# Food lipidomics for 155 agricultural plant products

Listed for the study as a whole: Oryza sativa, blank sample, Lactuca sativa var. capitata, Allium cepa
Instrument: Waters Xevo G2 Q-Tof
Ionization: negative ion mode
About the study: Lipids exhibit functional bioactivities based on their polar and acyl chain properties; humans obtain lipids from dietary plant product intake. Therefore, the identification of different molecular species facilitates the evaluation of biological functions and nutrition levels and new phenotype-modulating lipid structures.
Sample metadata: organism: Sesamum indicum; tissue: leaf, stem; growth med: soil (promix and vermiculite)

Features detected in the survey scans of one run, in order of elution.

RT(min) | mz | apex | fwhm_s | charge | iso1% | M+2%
2.28 | 812.510 | 4.8e2 | 1 | - | - | -
2.28 | 857.492 | 1.9e2 | 2 | - | - | -
2.28 | 162.838 | 1.6e2 | 2 | - | - | -
2.29 | 1005.623 | 2.2e2 | 2 | - | - | -
2.29 | 856.509 | 1.6e2 | 3 | - | - | -
2.29 | 717.297 | 2.2e2 | 7 | - | - | -
2.29 | 663.160 | 6.3e2 | 9 | - | - | -
2.29 | 646.245 | 3.3e2 | 1 | - | - | -
2.30 | 556.242 | 3.8e2 | 4 | - | - | -
2.30 | 844.512 | 3.0e2 | 5 | - | - | -
2.30 | 1163.749 | 2.7e2 | 7 | - | - | -
2.30 | 218.076 | 2.4e2 | 3 | - | - | -
2.30 | 646.208 | 2.4e2 | 2 | - | - | -
2.30 | 1093.528 | 2.3e2 | 1 | - | - | -
2.30 | 107.026 | 2.2e2 | 6 | - | - | -
2.30 | 227.797 | 1.4e2 | 2 | - | - | -
2.31 | 812.520 | 4.3e2 | 2 | - | - | -
2.31 | 636.206 | 3.1e2 | 2 | - | - | -
2.31 | 686.182 | 1.8e2 | 2 | - | - | -
2.31 | 665.146 | 5.1e2 | 5 | - | - | -
2.32 | 600.237 | 4.1e2 | 4 | - | - | -
2.32 | 620.213 | 3.9e2 | 6 | - | - | -
2.32 | 122.036 | 1.5e2 | 7 | - | - | -
2.33 | 599.284 | 5.5e2 | 5 | - | - | -
2.33 | 753.432 | 3.4e2 | 3 | - | - | -
2.33 | 1210.760 | 2.4e2 | 4 | - | - | -
2.33 | 586.326 | 1.5e2 | 5 | - | - | -
2.35 | 111.007 | 6.5e2 | 6 | - | - | -
2.35 | 584.236 | 6.3e2 | 7 | - | - | -
2.35 | 600.297 | 4.2e2 | 5 | - | - | -
2.35 | 979.641 | 3.7e2 | 5 | - | - | -
2.36 | 419.302 | 4.3e2 | 6 | - | - | -
2.36 | 754.450 | 2.8e2 | 4 | - | - | -
2.36 | 627.364 | 2.7e2 | 7 | - | - | -
2.36 | 537.274 | 1.9e2 | 5 | - | - | -
2.37 | 1025.603 | 5.4e2 | 7 | 1 | 96 | 46
2.37 | 746.239 | 4.6e2 | 7 | - | - | -
2.37 | 111.012 | 3.9e2 | 8 | - | - | -
2.37 | 585.225 | 3.1e2 | 4 | - | - | -
2.37 | 1057.543 | 3.1e2 | 5 | - | - | -
